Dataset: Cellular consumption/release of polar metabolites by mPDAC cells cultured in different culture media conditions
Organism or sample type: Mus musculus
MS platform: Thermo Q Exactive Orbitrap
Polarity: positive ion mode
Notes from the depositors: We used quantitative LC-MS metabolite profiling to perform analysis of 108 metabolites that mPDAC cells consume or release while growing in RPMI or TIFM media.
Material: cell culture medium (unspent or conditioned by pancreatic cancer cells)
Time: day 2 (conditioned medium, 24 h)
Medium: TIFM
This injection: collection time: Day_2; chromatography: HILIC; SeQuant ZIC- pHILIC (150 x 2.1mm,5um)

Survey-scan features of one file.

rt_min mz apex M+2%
5.82 159.028 2.6e7 -
5.82 200.055 3.7e6 -
5.86 240.110 1.0e7 -
5.86 250.105 1.9e6 -
5.88 295.067 1.0e7 -
5.88 228.098 2.8e6 -
5.88 364.137 1.9e6 -
5.90 137.046 6.6e8 -
5.90 142.063 2.5e7 -
5.90 273.085 1.9e7 -
5.90 154.073 8.8e6 -
5.90 138.043 8.5e6 -
5.90 175.002 2.1e6 -
5.90 160.032 1.3e6 -
5.90 278.102 1.3e6 -
5.90 164.045 9.4e5 -
5.92 178.073 4.7e6 -
5.92 112.051 1.2e6 -
5.94 137.052 5.6e6 -
5.94 130.159 3.9e6 -
5.94 137.055 1.1e6 -
5.96 137.042 4.6e6 -
5.96 137.061 1.6e6 -
5.96 137.031 1.5e6 -
5.96 241.113 9.8e5 -
6.02 104.071 4.8e6 -
6.04 137.042 2.5e6 -
6.06 268.141 5.9e7 1
6.06 273.158 2.0e6 -
6.06 132.097 1.9e6 -
6.08 104.071 6.1e6 -
6.08 172.134 1.4e6 -
6.10 132.109 1.0e6 -
6.12 219.126 1.9e6 -
6.12 132.117 1.0e6 -
6.12 132.094 9.3e5 -
6.14 209.093 2.0e6 -
6.14 370.234 1.6e6 -
6.16 132.102 3.8e8 -
6.16 133.106 2.5e7 -
6.16 173.129 6.4e6 -
6.16 138.122 2.3e6 -
6.18 212.096 2.5e7 4
6.18 86.097 1.3e7 -
6.20 104.071 6.3e6 -
6.20 194.085 1.6e6 -
6.22 132.098 2.4e6 -
6.22 132.106 1.8e6 -
6.24 132.098 1.9e6 -
6.39 204.136 2.0e6 -
6.39 204.108 9.2e5 -
6.41 116.064 1.2e6 -
6.43 204.124 6.1e8 1
6.43 162.077 2.1e6 -
6.45 167.093 8.8e6 -
6.45 85.029 2.0e6 -
6.45 205.122 1.9e6 -
6.47 204.152 1.3e6 -
6.53 218.114 3.4e6 -
6.55 86.097 8.0e6 -
6.55 168.097 3.2e6 -
6.57 185.165 1.7e6 -
6.59 138.123 2.6e6 -
6.59 132.097 1.7e6 -
6.59 424.008 1.2e6 -
6.59 134.107 1.0e6 -
6.61 118.098 4.9e6 -
6.61 118.073 2.3e6 -
6.63 118.081 7.3e6 -
6.63 118.052 1.6e6 -
6.63 132.098 1.4e6 -
6.65 400.184 2.1e6 -
6.65 159.515 1.2e6 -
6.67 118.087 1.8e9 -
6.67 119.090 9.6e7 -
6.67 235.166 1.6e7 -
6.67 141.034 7.7e6 -
6.67 176.140 1.8e6 -
6.67 81.045 1.6e6 -
6.67 638.066 1.2e6 -
6.69 273.077 1.0e7 -
6.69 295.059 2.2e6 -
6.69 404.171 1.6e6 -
6.69 159.518 1.2e6 -
6.71 269.089 1.9e7 2
6.71 83.061 1.8e6 -
6.73 118.090 2.4e7 7
6.73 118.091 1.6e7 10
6.77 291.071 3.9e6 -
6.79 332.097 1.0e6 -
6.81 150.052 1.0e6 -
6.83 118.083 4.2e6 -
6.87 150.059 1.6e8 4
6.87 155.076 2.2e6 -
6.89 133.032 2.1e7 -
6.89 104.053 1.4e6 -
6.89 166.108 1.0e6 -
6.91 151.058 9.4e5 -
6.95 205.098 3.2e7 -
6.95 186.088 2.5e7 1
